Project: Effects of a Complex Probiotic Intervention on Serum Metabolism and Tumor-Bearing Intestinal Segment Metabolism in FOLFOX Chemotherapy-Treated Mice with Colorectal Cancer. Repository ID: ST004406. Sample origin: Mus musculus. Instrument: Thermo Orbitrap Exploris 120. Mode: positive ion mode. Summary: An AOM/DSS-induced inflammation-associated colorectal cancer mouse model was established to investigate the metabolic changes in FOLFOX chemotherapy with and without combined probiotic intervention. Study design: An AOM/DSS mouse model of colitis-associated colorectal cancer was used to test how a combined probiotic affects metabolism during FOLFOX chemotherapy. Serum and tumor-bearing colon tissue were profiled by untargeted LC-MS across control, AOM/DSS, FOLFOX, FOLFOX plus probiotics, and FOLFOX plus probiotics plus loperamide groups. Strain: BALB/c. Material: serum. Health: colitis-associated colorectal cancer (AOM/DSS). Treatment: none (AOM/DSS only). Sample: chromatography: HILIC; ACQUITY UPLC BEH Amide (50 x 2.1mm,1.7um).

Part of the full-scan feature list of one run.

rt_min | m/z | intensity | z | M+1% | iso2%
0.79 | 75.100 | 7.0e5 | - | - | -
0.79 | 804.607 | 6.3e5 | 1 | 36 | -
0.79 | 770.483 | 6.1e5 | 1 | 52 | -
0.79 | 85.076 | 5.1e5 | - | - | -
0.79 | 307.108 | 4.6e5 | - | - | -
0.79 | 130.065 | 4.3e5 | - | - | -
0.79 | 148.060 | 4.2e5 | - | - | -
0.79 | 511.303 | 3.5e5 | - | - | -
0.79 | 181.097 | 3.3e5 | - | - | -
0.79 | 188.082 | 3.3e5 | - | - | -
0.79 | 881.505 | 3.2e5 | - | - | -
0.79 | 189.066 | 3.0e5 | - | - | -
0.79 | 245.096 | 2.9e5 | - | - | -
0.79 | 186.066 | 2.8e5 | - | - | -
0.79 | 784.501 | 2.7e5 | 1 | 53 | -
0.79 | 130.050 | 2.3e5 | - | - | -
0.79 | 166.050 | 2.2e5 | - | - | -
0.79 | 110.071 | 2.2e5 | - | - | -
0.79 | 883.518 | 2.0e5 | - | - | -
0.79 | 103.039 | 2.0e5 | - | - | -
0.79 | 121.032 | 2.0e5 | - | - | -
0.79 | 141.102 | 1.8e5 | - | - | -
0.79 | 909.535 | 1.8e5 | 1 | 63 | -
0.79 | 482.294 | 1.5e5 | - | - | -
0.79 | 464.283 | 1.5e5 | - | - | -
0.79 | 867.542 | 1.4e5 | - | - | -
0.79 | 503.410 | 1.4e5 | - | - | -
0.79 | 893.562 | 1.3e5 | - | - | -
0.79 | 472.218 | 1.0e5 | - | - | -
0.80 | 279.159 | 5.0e5 | - | - | -
0.80 | 306.124 | 4.4e5 | - | - | -
0.80 | 291.113 | 2.6e5 | - | - | -
0.80 | 344.316 | 2.0e5 | - | - | -
0.80 | 658.511 | 1.9e5 | - | - | -
0.80 | 345.135 | 1.9e5 | - | - | -
0.80 | 72.044 | 1.8e5 | - | - | -
0.80 | 195.068 | 1.5e5 | - | - | -
0.80 | 316.042 | 1.4e5 | - | - | -
0.80 | 245.157 | 1.4e5 | - | - | -
0.80 | 211.119 | 1.4e5 | - | - | -
0.80 | 146.081 | 1.1e5 | - | - | -
0.81 | 221.092 | 4.7e5 | - | - | -
0.81 | 204.065 | 3.7e5 | - | - | -
0.81 | 139.050 | 2.7e5 | - | - | -
0.81 | 282.120 | 2.1e5 | - | - | -
0.81 | 176.071 | 1.9e5 | - | - | -
0.81 | 577.482 | 1.8e5 | - | - | -
0.81 | 152.071 | 1.3e5 | - | - | -
0.81 | 557.287 | 1.2e5 | - | - | -
0.81 | 805.587 | 1.2e5 | - | - | -
0.81 | 148.039 | 1.1e5 | - | - | -
0.81 | 351.145 | 1.0e5 | - | - | -
0.82 | 192.048 | 3.4e6 | 1 | 9 | 5
0.82 | 339.214 | 3.2e5 | - | - | -
0.82 | 232.118 | 2.6e5 | - | - | -
0.82 | 1046.593 | 1.8e5 | 1 | 81 | 80
0.82 | 447.311 | 1.7e5 | - | - | -
0.82 | 355.188 | 1.6e5 | - | - | -
0.82 | 536.166 | 1.5e5 | - | - | -
0.82 | 438.379 | 1.5e5 | - | - | -
0.82 | 88.022 | 1.4e5 | - | - | -
0.82 | 242.175 | 1.3e5 | - | - | -
0.82 | 866.532 | 1.1e5 | - | - | -
0.83 | 209.074 | 1.6e6 | 1 | 13 | -
0.83 | 289.031 | 6.5e5 | - | - | -
0.83 | 311.013 | 3.9e5 | - | - | -
0.83 | 326.987 | 3.0e5 | - | - | -
0.83 | 400.306 | 1.4e5 | - | - | -
0.83 | 127.087 | 1.3e5 | - | - | -
0.84 | 416.301 | 2.4e5 | - | - | -
0.84 | 465.286 | 1.6e5 | - | - | -
0.84 | 303.124 | 1.5e5 | - | - | -
0.84 | 501.395 | 1.4e5 | - | - | -
0.84 | 477.395 | 1.2e5 | - | - | -
0.85 | 519.405 | 4.1e5 | - | - | -
0.85 | 335.222 | 3.8e5 | - | - | -
0.85 | 393.225 | 3.3e5 | - | - | -
0.85 | 372.274 | 2.8e5 | - | - | -
0.85 | 319.227 | 2.2e5 | - | - | -
0.85 | 301.216 | 2.2e5 | - | - | -
0.85 | 331.190 | 2.0e5 | - | - | -
0.85 | 294.170 | 2.0e5 | - | - | -
0.85 | 533.287 | 1.8e5 | - | - | -
0.85 | 132.987 | 1.7e5 | - | - | -
0.85 | 579.499 | 1.4e5 | - | - | -
0.85 | 223.169 | 1.4e5 | - | - | -
0.85 | 561.489 | 1.4e5 | - | - | -
0.85 | 139.123 | 1.3e5 | - | - | -
0.85 | 142.061 | 1.2e5 | - | - | -
0.87 | 776.581 | 1.8e6 | 1 | 49 | -
0.87 | 88.076 | 1.6e6 | - | - | -
0.87 | 144.982 | 1.0e6 | - | - | -
0.87 | 774.564 | 9.0e5 | 1 | 47 | -
0.87 | 237.149 | 4.4e5 | - | - | -
0.87 | 767.541 | 3.8e5 | - | - | -
0.87 | 308.140 | 3.0e5 | - | - | -
0.87 | 85.040 | 2.7e5 | - | - | -
0.87 | 115.050 | 2.6e5 | - | - | -
0.87 | 377.230 | 2.0e5 | - | - | -
0.87 | 289.183 | 1.6e5 | - | - | -
0.87 | 790.558 | 1.4e5 | - | - | -
0.87 | 393.204 | 1.1e5 | - | - | -
0.87 | 343.119 | 9.6e4 | - | - | -
0.88 | 175.082 | 1.8e6 | - | - | -
0.88 | 197.064 | 1.5e6 | - | - | -
0.88 | 103.050 | 6.3e5 | - | - | -
0.88 | 212.164 | 5.0e5 | - | - | -
0.88 | 230.175 | 4.7e5 | - | - | -
0.88 | 180.088 | 3.4e5 | - | - | -
0.88 | 270.113 | 2.5e5 | - | - | -
0.88 | 235.119 | 1.7e5 | - | - | -
0.88 | 743.542 | 1.1e5 | - | - | -
0.88 | 350.114 | 1.0e5 | - | - | -
0.88 | 391.285 | 9.0e4 | - | - | -
0.89 | 146.980 | 4.7e5 | - | - | -
0.89 | 213.038 | 3.6e5 | - | - | -
0.89 | 209.023 | 1.6e5 | - | - | -
0.89 | 818.630 | 1.2e5 | - | - | -
0.89 | 678.470 | 9.3e4 | - | - | -
0.89 | 230.092 | 9.2e4 | - | - | -
0.89 | 921.592 | 8.1e4 | - | - | -
0.90 | 87.055 | 2.6e5 | - | - | -
0.90 | 772.495 | 2.3e5 | 1 | 37 | -
0.90 | 390.156 | 1.9e5 | - | - | -
0.90 | 143.082 | 1.7e5 | - | - | -
0.90 | 148.961 | 1.1e5 | - | - | -
0.90 | 133.079 | 9.5e4 | - | - | -
0.90 | 568.341 | 9.4e4 | - | - | -
0.90 | 821.646 | 8.8e4 | - | - | -
0.90 | 544.340 | 7.6e4 | - | - | -
0.91 | 293.113 | 3.0e5 | - | - | -
0.91 | 191.077 | 3.0e5 | - | - | -
0.91 | 239.164 | 2.5e5 | - | - | -
0.91 | 246.170 | 1.5e5 | - | - | -
0.91 | 88.039 | 1.4e5 | - | - | -
0.91 | 814.537 | 1.3e5 | - | - | -
0.91 | 148.072 | 1.2e5 | - | - | -
0.91 | 311.184 | 1.2e5 | - | - | -
0.91 | 188.201 | 9.3e4 | - | - | -
0.92 | 213.059 | 7.9e5 | - | - | -
0.92 | 229.033 | 3.6e5 | - | - | -
0.92 | 154.097 | 1.4e5 | - | - | -
0.92 | 473.267 | 1.2e5 | - | - | -
0.92 | 791.413 | 1.1e5 | - | - | -
0.92 | 872.560 | 9.0e4 | - | - | -
0.92 | 106.040 | 8.2e4 | - | - | -
0.93 | 329.140 | 3.1e5 | - | - | -
0.93 | 491.277 | 2.7e5 | - | - | -
0.93 | 202.217 | 1.7e5 | - | - | -
0.93 | 409.307 | 1.7e5 | - | - | -
0.93 | 789.555 | 1.6e5 | - | - | -
0.93 | 547.244 | 9.1e4 | - | - | -
0.93 | 88.112 | 8.6e4 | - | - | -
0.93 | 339.290 | 8.1e4 | - | - | -
0.93 | 195.123 | 8.1e4 | - | - | -
0.93 | 282.222 | 8.0e4 | - | - | -
0.93 | 923.504 | 7.6e4 | - | - | -
0.94 | 145.076 | 1.3e6 | - | - | -
0.94 | 137.046 | 6.4e5 | - | - | -
0.94 | 457.023 | 4.6e5 | - | - | -
0.94 | 90.055 | 3.9e5 | - | - | -
0.94 | 441.049 | 3.3e5 | - | - | -
0.94 | 204.077 | 1.8e5 | - | - | -
0.94 | 274.958 | 1.5e5 | - | - | -
0.94 | 347.150 | 1.3e5 | - | - | -
0.94 | 472.997 | 1.1e5 | - | - | -
0.94 | 327.202 | 8.2e4 | - | - | -
0.94 | 326.081 | 8.0e4 | - | - | -
0.94 | 324.135 | 6.7e4 | - | - | -
0.95 | 509.288 | 4.1e5 | - | - | -
0.95 | 258.984 | 1.9e5 | - | - | -
0.95 | 300.254 | 1.8e5 | - | - | -
0.95 | 531.270 | 1.6e5 | - | - | -
0.95 | 512.307 | 1.0e5 | - | - | -
0.95 | 238.155 | 9.5e4 | - | - | -
0.95 | 596.416 | 8.8e4 | - | - | -
0.95 | 395.135 | 8.3e4 | - | - | -
0.95 | 325.119 | 8.0e4 | - | - | -
0.97 | 130.159 | 9.7e5 | 1 | 8 | -
0.97 | 222.058 | 6.9e5 | - | - | -
0.97 | 750.565 | 3.3e5 | 1 | 52 | -
0.97 | 385.306 | 2.4e5 | - | - | -
0.97 | 139.042 | 2.2e5 | - | - | -
0.97 | 601.278 | 1.1e5 | - | - | -
0.97 | 215.064 | 9.4e4 | - | - | -
0.97 | 759.224 | 7.9e4 | - | - | -
0.97 | 300.202 | 7.2e4 | - | - | -
0.97 | 121.966 | 7.0e4 | - | - | -
0.98 | 150.113 | 2.5e6 | 1 | 7 | -
0.98 | 120.065 | 1.0e6 | - | - | -
0.98 | 907.528 | 1.2e5 | - | - | -
0.98 | 492.280 | 9.4e4 | - | - | -
0.98 | 141.102 | 8.9e4 | - | - | -
0.98 | 206.066 | 8.6e4 | - | - | -
0.98 | 107.049 | 8.5e4 | - | - | -
0.98 | 352.321 | 6.9e4 | - | - | -
0.99 | 151.061 | 1.0e6 | - | - | -
0.99 | 321.060 | 7.1e5 | 1 | 12 | -
0.99 | 305.085 | 4.5e5 | - | - | -
0.99 | 184.003 | 1.3e5 | - | - | -
